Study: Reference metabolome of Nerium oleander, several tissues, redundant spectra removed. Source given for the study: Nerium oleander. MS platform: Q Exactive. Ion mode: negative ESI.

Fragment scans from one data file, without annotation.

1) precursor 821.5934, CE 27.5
> mz:470.335; abundance:3
> mz:469.332; abundance:100
> mz:61.988; abundance:4

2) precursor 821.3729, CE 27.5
> mz:277.218; abundance:7
> mz:225.113; abundance:12
> mz:209.119; abundance:5
> mz:207.103; abundance:19
> mz:199.098; abundance:5
> mz:125.096; abundance:5
> mz:82.954; abundance:100
> mz:80.965; abundance:18
> mz:78.959; abundance:6
> mz:71.014; abundance:7

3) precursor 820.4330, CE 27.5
> mz:61.988; abundance:100

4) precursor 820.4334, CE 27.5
> mz:80.965; abundance:4
> mz:61.988; abundance:100

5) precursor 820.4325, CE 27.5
> mz:820.426; abundance:6
> mz:80.965; abundance:8
> mz:61.988; abundance:100

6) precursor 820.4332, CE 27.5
> mz:80.965; abundance:4
> mz:61.988; abundance:100

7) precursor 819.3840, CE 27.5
> mz:116.928; abundance:100
> mz:99.926; abundance:7

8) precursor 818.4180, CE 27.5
> mz:61.988; abundance:100

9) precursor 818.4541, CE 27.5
> mz:61.988; abundance:100

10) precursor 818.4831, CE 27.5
> mz:744.449; abundance:16
> mz:726.436; abundance:26
> mz:278.220; abundance:7
> mz:277.217; abundance:100
> mz:241.144; abundance:9
> mz:209.118; abundance:24
> mz:168.043; abundance:6
> mz:78.959; abundance:17
> mz:61.988; abundance:15
> mz:59.014; abundance:8

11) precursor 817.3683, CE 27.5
> mz:116.928; abundance:100
> mz:99.926; abundance:8

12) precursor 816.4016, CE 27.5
> mz:61.988; abundance:100

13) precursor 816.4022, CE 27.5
> mz:61.988; abundance:100

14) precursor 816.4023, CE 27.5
> mz:61.988; abundance:100

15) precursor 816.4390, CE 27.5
> mz:61.988; abundance:100

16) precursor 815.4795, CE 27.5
> mz:277.217; abundance:79
> mz:253.093; abundance:7
> mz:227.129; abundance:9
> mz:209.118; abundance:100
> mz:163.113; abundance:4
> mz:83.050; abundance:5
> mz:59.014; abundance:4

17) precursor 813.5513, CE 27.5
> mz:502.325; abundance:6
> mz:501.322; abundance:100
> mz:453.301; abundance:15
> mz:409.312; abundance:37
> mz:391.301; abundance:5
> mz:379.301; abundance:8
> mz:363.270; abundance:5
> mz:311.223; abundance:63
> mz:293.212; abundance:12
> mz:171.102; abundance:15

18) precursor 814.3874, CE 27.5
> mz:61.988; abundance:100

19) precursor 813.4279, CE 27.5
> mz:277.217; abundance:9
> mz:209.118; abundance:4
> mz:89.024; abundance:25
> mz:88.988; abundance:100
> mz:87.009; abundance:4
> mz:60.993; abundance:19

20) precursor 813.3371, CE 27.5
> mz:116.928; abundance:100
> mz:99.926; abundance:7

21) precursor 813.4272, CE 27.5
> mz:277.217; abundance:4
> mz:209.118; abundance:5
> mz:116.929; abundance:4
> mz:89.024; abundance:20
> mz:88.988; abundance:100
> mz:87.009; abundance:5
> mz:60.993; abundance:22

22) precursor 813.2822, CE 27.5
> mz:447.093; abundance:100
> mz:357.062; abundance:69
> mz:327.051; abundance:73
> mz:299.056; abundance:15
> mz:298.048; abundance:23
> mz:297.040; abundance:30
> mz:285.041; abundance:20
> mz:284.033; abundance:10
> mz:191.056; abundance:11
> mz:133.029; abundance:14

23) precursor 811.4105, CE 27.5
> mz:277.216; abundance:4
> mz:237.149; abundance:5
> mz:89.024; abundance:16
> mz:88.988; abundance:100
> mz:87.008; abundance:4
> mz:60.993; abundance:21

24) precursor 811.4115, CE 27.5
> mz:89.024; abundance:15
> mz:88.988; abundance:100
> mz:60.993; abundance:19

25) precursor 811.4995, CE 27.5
> mz:501.323; abundance:100
> mz:483.311; abundance:14
> mz:309.207; abundance:8
> mz:309.171; abundance:58
> mz:265.180; abundance:8
> mz:209.155; abundance:38
> mz:184.074; abundance:7
> mz:152.084; abundance:25
> mz:151.076; abundance:24
> mz:151.040; abundance:15

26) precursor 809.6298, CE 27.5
> mz:456.356; abundance:4
> mz:455.353; abundance:100

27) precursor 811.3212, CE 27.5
> mz:116.928; abundance:100
> mz:99.926; abundance:9

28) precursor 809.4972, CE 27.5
> mz:695.567; abundance:98
> mz:686.338; abundance:92
> mz:582.874; abundance:88
> mz:525.104; abundance:89
> mz:369.386; abundance:86
> mz:343.359; abundance:100
> mz:251.063; abundance:83
> mz:160.057; abundance:83
> mz:136.038; abundance:89
> mz:96.012; abundance:81

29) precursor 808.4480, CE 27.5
> mz:277.217; abundance:30
> mz:227.128; abundance:4
> mz:209.118; abundance:65
> mz:84.951; abundance:14
> mz:84.009; abundance:40
> mz:82.954; abundance:100

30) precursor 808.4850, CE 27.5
> mz:61.988; abundance:100

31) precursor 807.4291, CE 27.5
> mz:793.609; abundance:19
> mz:768.159; abundance:18
> mz:564.789; abundance:19
> mz:487.344; abundance:100
> mz:302.761; abundance:16
> mz:293.212; abundance:32
> mz:209.118; abundance:72
> mz:191.056; abundance:33
> mz:92.101; abundance:35
> mz:61.988; abundance:19

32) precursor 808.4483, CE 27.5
> mz:277.217; abundance:53
> mz:253.093; abundance:7
> mz:209.118; abundance:39
> mz:84.951; abundance:12
> mz:84.009; abundance:50
> mz:82.954; abundance:100

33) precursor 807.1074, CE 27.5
> mz:709.190; abundance:13
> mz:707.183; abundance:7
> mz:261.957; abundance:6
> mz:193.060; abundance:8
> mz:192.060; abundance:13
> mz:191.056; abundance:59
> mz:115.921; abundance:10
> mz:99.926; abundance:12
> mz:98.956; abundance:40
> mz:96.960; abundance:100

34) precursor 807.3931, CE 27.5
> mz:487.343; abundance:28
> mz:309.206; abundance:30
> mz:291.197; abundance:10
> mz:253.095; abundance:10
> mz:227.128; abundance:9
> mz:225.113; abundance:9
> mz:209.118; abundance:100
> mz:207.103; abundance:12
> mz:197.118; abundance:13
> mz:191.056; abundance:23

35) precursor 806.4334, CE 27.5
> mz:721.415; abundance:11
> mz:293.213; abundance:4
> mz:277.217; abundance:28
> mz:249.111; abundance:7
> mz:207.102; abundance:17
> mz:109.066; abundance:4
> mz:84.951; abundance:9
> mz:84.009; abundance:34
> mz:82.954; abundance:100

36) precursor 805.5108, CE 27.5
> mz:485.201; abundance:8
> mz:293.212; abundance:100
> mz:275.201; abundance:11
> mz:267.121; abundance:13
> mz:253.093; abundance:16
> mz:249.110; abundance:45
> mz:223.132; abundance:28
> mz:195.139; abundance:9
> mz:183.139; abundance:9
> mz:82.954; abundance:62

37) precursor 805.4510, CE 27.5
> mz:635.356; abundance:20
> mz:471.165; abundance:18
> mz:455.167; abundance:8
> mz:399.143; abundance:22
> mz:209.118; abundance:18
> mz:199.097; abundance:11
> mz:171.103; abundance:100
> mz:171.006; abundance:9
> mz:152.996; abundance:82
> mz:78.959; abundance:69

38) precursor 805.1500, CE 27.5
> mz:707.182; abundance:18
> mz:191.056; abundance:58
> mz:96.960; abundance:100
> mz:85.029; abundance:3

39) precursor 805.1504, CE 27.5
> mz:707.183; abundance:22
> mz:323.056; abundance:4
> mz:242.059; abundance:3
> mz:191.056; abundance:48
> mz:173.045; abundance:7
> mz:96.960; abundance:100
> mz:93.034; abundance:9
> mz:87.009; abundance:4
> mz:85.029; abundance:4

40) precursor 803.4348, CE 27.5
> mz:535.950; abundance:18
> mz:455.353; abundance:100
> mz:373.875; abundance:17
> mz:253.213; abundance:19
> mz:68.057; abundance:16
> mz:61.988; abundance:23

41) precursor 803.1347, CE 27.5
> mz:513.104; abundance:39
> mz:339.051; abundance:31
> mz:321.040; abundance:4
> mz:295.060; abundance:4
> mz:267.067; abundance:3
> mz:191.056; abundance:38
> mz:96.960; abundance:100
> mz:93.034; abundance:5
> mz:85.029; abundance:5

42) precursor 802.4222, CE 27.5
> mz:61.988; abundance:100

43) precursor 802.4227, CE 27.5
> mz:61.988; abundance:100

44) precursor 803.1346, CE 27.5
> mz:705.167; abundance:8
> mz:513.104; abundance:9
> mz:339.050; abundance:7
> mz:321.040; abundance:4
> mz:293.045; abundance:3
> mz:229.014; abundance:19
> mz:191.056; abundance:10
> mz:96.960; abundance:100

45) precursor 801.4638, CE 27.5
> mz:277.217; abundance:100
> mz:253.093; abundance:10
> mz:235.082; abundance:4
> mz:227.129; abundance:9
> mz:209.118; abundance:74
> mz:201.113; abundance:39
> mz:89.024; abundance:4
> mz:71.014; abundance:5
> mz:61.988; abundance:10
> mz:59.014; abundance:6

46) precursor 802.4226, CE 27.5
> mz:61.988; abundance:100

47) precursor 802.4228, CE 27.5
> mz:61.988; abundance:100

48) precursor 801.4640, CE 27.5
> mz:277.217; abundance:89
> mz:253.093; abundance:7
> mz:235.081; abundance:4
> mz:227.129; abundance:11
> mz:209.118; abundance:100
> mz:163.112; abundance:4
> mz:101.024; abundance:5
> mz:83.050; abundance:4
> mz:61.988; abundance:5
> mz:59.014; abundance:4

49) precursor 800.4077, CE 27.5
> mz:61.988; abundance:100

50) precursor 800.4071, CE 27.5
> mz:61.988; abundance:100

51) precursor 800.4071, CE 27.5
> mz:61.988; abundance:100

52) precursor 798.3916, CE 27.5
> mz:61.988; abundance:100

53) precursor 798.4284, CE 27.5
> mz:61.988; abundance:100

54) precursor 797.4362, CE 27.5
> mz:797.436; abundance:100
> mz:225.007; abundance:30
> mz:209.118; abundance:7
> mz:164.986; abundance:22
> mz:152.986; abundance:8
> mz:148.991; abundance:12
> mz:94.981; abundance:21
> mz:80.965; abundance:97
> mz:79.957; abundance:15
> mz:71.014; abundance:8

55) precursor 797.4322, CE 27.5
> mz:291.197; abundance:53
> mz:253.092; abundance:6
> mz:227.129; abundance:10
> mz:209.118; abundance:100
> mz:191.056; abundance:6
> mz:165.128; abundance:5
> mz:111.082; abundance:5
> mz:89.024; abundance:4
> mz:83.050; abundance:5
> mz:59.014; abundance:5

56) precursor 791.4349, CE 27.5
> mz:649.984; abundance:16
> mz:390.829; abundance:13
> mz:277.217; abundance:81
> mz:209.118; abundance:100
> mz:196.895; abundance:13
> mz:128.932; abundance:12
> mz:92.102; abundance:53
> mz:78.959; abundance:57
> mz:74.978; abundance:12
> mz:71.063; abundance:12

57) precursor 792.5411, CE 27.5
> mz:487.343; abundance:100
> mz:469.332; abundance:17

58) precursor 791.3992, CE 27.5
> mz:791.398; abundance:57
> mz:309.208; abundance:33
> mz:291.197; abundance:12
> mz:253.093; abundance:14
> mz:227.128; abundance:19
> mz:209.118; abundance:100
> mz:191.056; abundance:20
> mz:116.928; abundance:10
> mz:61.988; abundance:15
> mz:59.014; abundance:18

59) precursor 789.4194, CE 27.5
> mz:789.413; abundance:29
> mz:721.418; abundance:29
> mz:330.235; abundance:18
> mz:279.233; abundance:18
> mz:277.217; abundance:31
> mz:207.102; abundance:56
> mz:152.996; abundance:27
> mz:109.066; abundance:17
> mz:78.959; abundance:57
> mz:61.988; abundance:100

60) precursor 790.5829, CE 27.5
> mz:502.329; abundance:8
> mz:501.323; abundance:100
> mz:483.314; abundance:8
> mz:471.311; abundance:7
> mz:453.300; abundance:13
> mz:191.056; abundance:5
> mz:116.928; abundance:9
> mz:61.988; abundance:19

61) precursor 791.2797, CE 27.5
> mz:116.928; abundance:100
> mz:99.926; abundance:7

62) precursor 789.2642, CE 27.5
> mz:116.928; abundance:100
> mz:99.926; abundance:8

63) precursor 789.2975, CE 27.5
> mz:285.040; abundance:100
> mz:175.040; abundance:4
> mz:151.004; abundance:7
> mz:133.029; abundance:13
> mz:59.014; abundance:9

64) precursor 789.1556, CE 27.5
> mz:691.188; abundance:20
> mz:191.056; abundance:39
> mz:173.045; abundance:6
> mz:96.960; abundance:100
> mz:93.034; abundance:4

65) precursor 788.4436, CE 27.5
> mz:455.352; abundance:5
> mz:281.248; abundance:6
> mz:78.959; abundance:6
> mz:61.988; abundance:100

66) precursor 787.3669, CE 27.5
> mz:787.358; abundance:39
> mz:751.384; abundance:57
> mz:689.315; abundance:35
> mz:500.739; abundance:32
> mz:407.134; abundance:32
> mz:289.182; abundance:44
> mz:276.106; abundance:33
> mz:225.114; abundance:41
> mz:207.103; abundance:100
> mz:191.056; abundance:72

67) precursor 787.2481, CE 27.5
> mz:341.233; abundance:3
> mz:209.118; abundance:7
> mz:116.928; abundance:100
> mz:99.926; abundance:8

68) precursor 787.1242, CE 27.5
> mz:509.094; abundance:13
> mz:317.031; abundance:4
> mz:201.019; abundance:4
> mz:191.056; abundance:15
> mz:96.960; abundance:100

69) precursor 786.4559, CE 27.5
> mz:726.434; abundance:6
> mz:713.424; abundance:4
> mz:712.419; abundance:69
> mz:277.217; abundance:100
> mz:209.118; abundance:35
> mz:191.056; abundance:5
> mz:168.043; abundance:6
> mz:80.965; abundance:4
> mz:78.959; abundance:20
> mz:59.014; abundance:12

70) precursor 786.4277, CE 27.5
> mz:61.988; abundance:100

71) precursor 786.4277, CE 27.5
> mz:61.988; abundance:100

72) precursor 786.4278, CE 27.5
> mz:723.432; abundance:43
> mz:277.217; abundance:34
> mz:183.139; abundance:22
> mz:165.129; abundance:3
> mz:61.988; abundance:100

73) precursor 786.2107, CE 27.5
> mz:353.088; abundance:14
> mz:191.056; abundance:100
> mz:161.024; abundance:3
> mz:85.029; abundance:6

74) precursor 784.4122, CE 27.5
> mz:277.217; abundance:4
> mz:209.118; abundance:5
> mz:61.988; abundance:100

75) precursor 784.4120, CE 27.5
> mz:61.988; abundance:100

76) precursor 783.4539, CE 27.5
> mz:277.217; abundance:47
> mz:253.093; abundance:6
> mz:227.129; abundance:8
> mz:209.118; abundance:100
> mz:163.113; abundance:5
> mz:83.050; abundance:5
> mz:80.965; abundance:5
> mz:59.014; abundance:4

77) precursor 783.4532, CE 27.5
> mz:277.217; abundance:100
> mz:253.093; abundance:8
> mz:235.082; abundance:4
> mz:227.129; abundance:7
> mz:209.118; abundance:64
> mz:163.113; abundance:3
> mz:71.014; abundance:3
> mz:59.014; abundance:6

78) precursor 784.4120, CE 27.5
> mz:61.988; abundance:100

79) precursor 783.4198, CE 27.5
> mz:783.420; abundance:100
> mz:277.217; abundance:17
> mz:227.129; abundance:12
> mz:225.007; abundance:31
> mz:209.118; abundance:11
> mz:164.986; abundance:16
> mz:94.981; abundance:18
> mz:80.965; abundance:79
> mz:79.957; abundance:11
> mz:71.014; abundance:11

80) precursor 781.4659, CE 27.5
> mz:195.064; abundance:94
> mz:169.802; abundance:100
> mz:97.704; abundance:83
> mz:95.706; abundance:79
> mz:87.653; abundance:85
> mz:83.530; abundance:81
> mz:72.644; abundance:87
> mz:55.060; abundance:74

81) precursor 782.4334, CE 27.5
> mz:61.988; abundance:100

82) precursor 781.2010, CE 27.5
> mz:439.086; abundance:21
> mz:96.969; abundance:100
> mz:78.959; abundance:45

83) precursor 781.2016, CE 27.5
> mz:439.086; abundance:21
> mz:96.969; abundance:100
> mz:78.959; abundance:43

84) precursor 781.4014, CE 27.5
> mz:515.337; abundance:8
> mz:59.014; abundance:100

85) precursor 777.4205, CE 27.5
> mz:777.418; abundance:18
> mz:723.428; abundance:15
> mz:277.217; abundance:100
> mz:253.092; abundance:8
> mz:227.128; abundance:9
> mz:209.118; abundance:35
> mz:207.103; abundance:7
> mz:201.113; abundance:24
> mz:92.109; abundance:9
> mz:61.988; abundance:7

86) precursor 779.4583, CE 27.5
> mz:277.217; abundance:100
> mz:253.093; abundance:7
> mz:235.082; abundance:3
> mz:223.134; abundance:37
> mz:205.123; abundance:5
> mz:195.139; abundance:5
> mz:71.014; abundance:3
> mz:59.014; abundance:21

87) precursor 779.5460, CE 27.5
> mz:486.329; abundance:4
> mz:485.327; abundance:100
> mz:467.317; abundance:18
> mz:293.212; abundance:8
> mz:275.202; abundance:4

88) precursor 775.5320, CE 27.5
> mz:61.988; abundance:100

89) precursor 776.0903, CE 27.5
> mz:590.031; abundance:27
> mz:398.008; abundance:23
> mz:341.011; abundance:96
> mz:338.994; abundance:29
> mz:325.017; abundance:22
> mz:323.000; abundance:61
> mz:321.993; abundance:60
> mz:230.974; abundance:21
> mz:191.056; abundance:100
> mz:96.960; abundance:86

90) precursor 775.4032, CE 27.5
> mz:775.402; abundance:61
> mz:293.212; abundance:100
> mz:275.202; abundance:5
> mz:253.093; abundance:15
> mz:227.129; abundance:19
> mz:209.118; abundance:77
> mz:191.056; abundance:21
> mz:171.103; abundance:5
> mz:85.030; abundance:4
> mz:61.988; abundance:4

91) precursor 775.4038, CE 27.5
> mz:721.417; abundance:50
> mz:695.402; abundance:29
> mz:461.203; abundance:16
> mz:277.217; abundance:100
> mz:253.093; abundance:12
> mz:225.113; abundance:53
> mz:207.103; abundance:31
> mz:199.097; abundance:10
> mz:171.102; abundance:10
> mz:163.112; abundance:10

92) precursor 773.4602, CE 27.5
> mz:773.454; abundance:76
> mz:537.248; abundance:83
> mz:309.206; abundance:13
> mz:291.194; abundance:13
> mz:281.250; abundance:15
> mz:255.232; abundance:15
> mz:253.217; abundance:14
> mz:197.118; abundance:64
> mz:152.996; abundance:100
> mz:78.959; abundance:84

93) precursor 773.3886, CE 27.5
> mz:773.398; abundance:11
> mz:719.397; abundance:9
> mz:527.284; abundance:9
> mz:291.196; abundance:100
> mz:209.118; abundance:87
> mz:199.170; abundance:7
> mz:191.056; abundance:49
> mz:130.030; abundance:9
> mz:116.928; abundance:9
> mz:61.988; abundance:8

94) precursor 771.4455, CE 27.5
> mz:771.448; abundance:50
> mz:535.232; abundance:80
> mz:289.183; abundance:18
> mz:281.248; abundance:8
> mz:255.234; abundance:7
> mz:253.218; abundance:27
> mz:245.188; abundance:17
> mz:209.118; abundance:12
> mz:152.996; abundance:100
> mz:78.959; abundance:59

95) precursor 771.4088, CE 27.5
> mz:771.409; abundance:100
> mz:650.531; abundance:46
> mz:293.214; abundance:91
> mz:285.355; abundance:40
> mz:223.133; abundance:76
> mz:191.055; abundance:79
> mz:116.096; abundance:35
> mz:54.951; abundance:35

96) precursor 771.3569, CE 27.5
> mz:271.155; abundance:9
> mz:253.093; abundance:13
> mz:239.129; abundance:37
> mz:209.118; abundance:100
> mz:207.103; abundance:43
> mz:191.056; abundance:55
> mz:135.045; abundance:21
> mz:96.960; abundance:19
> mz:61.988; abundance:21
> mz:59.014; abundance:24

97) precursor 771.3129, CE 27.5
> mz:96.960; abundance:100
> mz:78.959; abundance:7

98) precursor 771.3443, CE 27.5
> mz:771.344; abundance:4
> mz:353.088; abundance:10
> mz:191.056; abundance:100
> mz:161.024; abundance:4
> mz:93.034; abundance:5
> mz:85.029; abundance:7

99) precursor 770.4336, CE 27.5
> mz:61.988; abundance:100

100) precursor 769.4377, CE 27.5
> mz:277.217; abundance:100
> mz:253.093; abundance:7
> mz:235.082; abundance:5
> mz:227.129; abundance:8
> mz:209.118; abundance:66
> mz:101.024; abundance:4
> mz:83.050; abundance:4
> mz:59.014; abundance:5
